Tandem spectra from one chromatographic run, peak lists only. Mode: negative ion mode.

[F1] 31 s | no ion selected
Ion m/z;RA (%)
582.4177;100
731.5836;96
885.5851;59
870.8335;48
506.1671;46
632.6693;46
857.8825;44
564.7501;43
778.9167;42
600.6667;41

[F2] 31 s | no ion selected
Ion m/z;RA (%)
710.9182;100
503.0597;55
732.1704;53
503.7514;51
743.0004;51
837.0885;50
848.4191;46
531.0881;42
505.1752;42
785.3351;42

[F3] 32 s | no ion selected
Ion m/z;RA (%)
610.8822;100
647.4365;83
622.0000;64
665.0016;62
746.7503;60
702.2654;58
628.8572;57
762.6698;56
633.8373;53
803.8333;52

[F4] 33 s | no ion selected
Ion m/z;RA (%)
636.7500;100
711.5871;85
626.9169;66
701.8336;65
547.1801;53
802.0012;52
746.9167;38
574.1667;38
727.0871;38
762.8339;33

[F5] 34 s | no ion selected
Ion m/z;RA (%)
564.5007;100
743.2500;87
661.4175;84
750.2500;83
698.7500;82
805.1735;76
550.7576;65
563.7500;60
606.3333;56
627.6669;52

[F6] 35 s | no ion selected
Ion m/z;RA (%)
675.8356;100
647.9089;60
762.0708;59
709.0366;50
728.0000;31
543.7524;31
631.0026;30
794.0009;26
539.6672;26
890.0000;22

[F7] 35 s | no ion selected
Ion m/z;RA (%)
575.0299;100
619.1776;35
712.0074;27
726.6667;23
754.0000;23
551.6682;19
758.5977;19
752.1680;17
707.9167;16
807.3333;14

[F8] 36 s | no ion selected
Ion m/z;RA (%)
646.8255;100
688.8347;76
761.0850;75
560.6714;75
653.5850;71
818.0002;67
502.9931;66
789.1700;66
670.9062;58
690.0833;54

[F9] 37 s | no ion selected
Ion m/z;RA (%)
746.8842;100
696.0485;53
502.7509;50
778.8333;44
702.0011;39
824.0000;35
620.7511;34
515.8752;32
511.2500;28
700.9787;28

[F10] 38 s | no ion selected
Ion m/z;RA (%)
675.8610;100
582.9880;48
602.7501;38
566.6685;30
888.5000;29
630.7502;29
532.8343;21
777.7542;20
502.9693;20
515.4404;19

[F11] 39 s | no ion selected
Ion m/z;RA (%)
830.0019;100
537.1667;84
767.3347;78
770.0006;63
716.2219;58
695.0833;48
646.0000;44
873.7504;40
508.0833;39
820.9167;37

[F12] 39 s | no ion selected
Ion m/z;RA (%)
504.8771;100
795.5845;63
505.9175;56
835.6668;45
852.9208;38
809.5017;34
682.6667;33
718.7417;29
777.7580;28
738.5000;24

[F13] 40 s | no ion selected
Ion m/z;RA (%)
564.5584;100
507.1010;94
511.3400;82
502.0833;77
502.8547;70
550.6172;70
596.2542;65
761.0942;63
593.3362;54
817.3333;48

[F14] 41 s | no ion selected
Ion m/z;RA (%)
720.6675;100
756.2511;85
864.5005;71
507.2933;70
550.4163;61
564.6300;60
830.9169;56
757.0837;47
618.8342;45
843.8353;41

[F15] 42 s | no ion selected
Ion m/z;RA (%)
850.1704;100
564.5122;76
736.1674;62
566.4171;52
605.1667;52
767.8333;48
619.5833;39
618.6667;36
503.0016;34
551.3372;32

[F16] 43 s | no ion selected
Ion m/z;RA (%)
700.3621;100
701.2504;84
509.4167;66
564.6075;62
540.3333;51
675.8333;43
682.2500;38
550.6400;38
588.0000;35
733.4209;29

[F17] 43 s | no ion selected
Ion m/z;RA (%)
564.5764;100
619.0846;47
539.3795;46
550.5443;38
762.0924;35
718.6282;30
878.5710;27
667.4204;24
749.7511;23
565.4421;20

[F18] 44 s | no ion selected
Ion m/z;RA (%)
564.5979;100
565.4279;83
742.1684;76
701.5021;73
637.1949;63
878.4182;61
550.5580;61
718.6667;50
502.3353;41
879.5854;39

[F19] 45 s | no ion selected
Ion m/z;RA (%)
859.1672;100
550.6621;82
565.5615;65
801.1667;50
701.6016;48
511.2451;47
517.0875;46
564.4310;42
648.8876;40
756.0833;27

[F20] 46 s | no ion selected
Ion m/z;RA (%)
550.2891;100
805.4167;95
817.1733;85
840.5031;76
702.8337;70
716.6667;64
564.6070;54
664.9167;51
700.6670;47
766.4167;42

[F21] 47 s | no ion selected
Ion m/z;RA (%)
564.4242;100
652.3340;46
660.5013;40
565.6138;40
550.3972;36
621.1668;30
548.1687;28
539.1589;24
694.0000;23
727.0838;23

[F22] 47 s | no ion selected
Ion m/z;RA (%)
564.5414;100
525.5842;62
642.3333;52
729.1685;48
724.0022;36
657.5039;35
751.3333;35
716.1128;33
537.6072;28
738.8333;22

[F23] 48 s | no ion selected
Ion m/z;RA (%)
539.5271;100
742.2515;81
763.5352;80
550.5432;61
700.3456;53
772.1696;48
770.4172;48
564.7287;46
832.5842;46
566.5896;44

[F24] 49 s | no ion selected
Ion m/z;RA (%)
564.4491;100
537.1676;31
707.4177;29
760.7607;25
565.8333;25
715.3333;17
531.3333;17
551.6556;15
647.2307;12
766.5837;10

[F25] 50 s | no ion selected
Ion m/z;RA (%)
620.7444;100
565.5304;99
700.5371;59
564.5378;58
686.9208;56
733.0000;51
646.6692;47
681.5029;46
539.5804;42
830.0021;40

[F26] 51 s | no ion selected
Ion m/z;RA (%)
564.5420;100
672.1685;46
550.7255;39
716.7730;38
701.4228;23
802.8333;22
767.1667;18
842.7515;18
776.0886;17
734.8336;16

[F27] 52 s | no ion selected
Ion m/z;RA (%)
625.0855;100
564.5194;86
731.0854;80
700.2717;69
581.6710;63
738.4922;51
550.3344;45
631.0000;37
565.5000;34
774.9214;29

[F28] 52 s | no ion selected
Ion m/z;RA (%)
564.4243;100
682.8349;63
783.1680;39
747.8509;28
550.5000;26
565.4838;25
614.0000;19
551.7500;18
717.0859;16
768.0865;10

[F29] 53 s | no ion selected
Ion m/z;RA (%)
564.5565;100
551.5901;62
747.7500;32
796.8333;31
555.2505;29
801.9178;27
567.6684;26
516.4178;24
753.1671;18
716.5833;17

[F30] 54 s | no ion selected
Ion m/z;RA (%)
564.4980;100
666.3333;93
721.5850;73
738.5044;61
566.4243;57
646.7500;55
745.3333;54
562.0833;38
576.0847;31
581.0833;27

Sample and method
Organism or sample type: Mus musculus
Instrument: TSQ Altis
Material: cerebrum (brain)
Treatment: control diet (OpenStandard Diet)
Sample: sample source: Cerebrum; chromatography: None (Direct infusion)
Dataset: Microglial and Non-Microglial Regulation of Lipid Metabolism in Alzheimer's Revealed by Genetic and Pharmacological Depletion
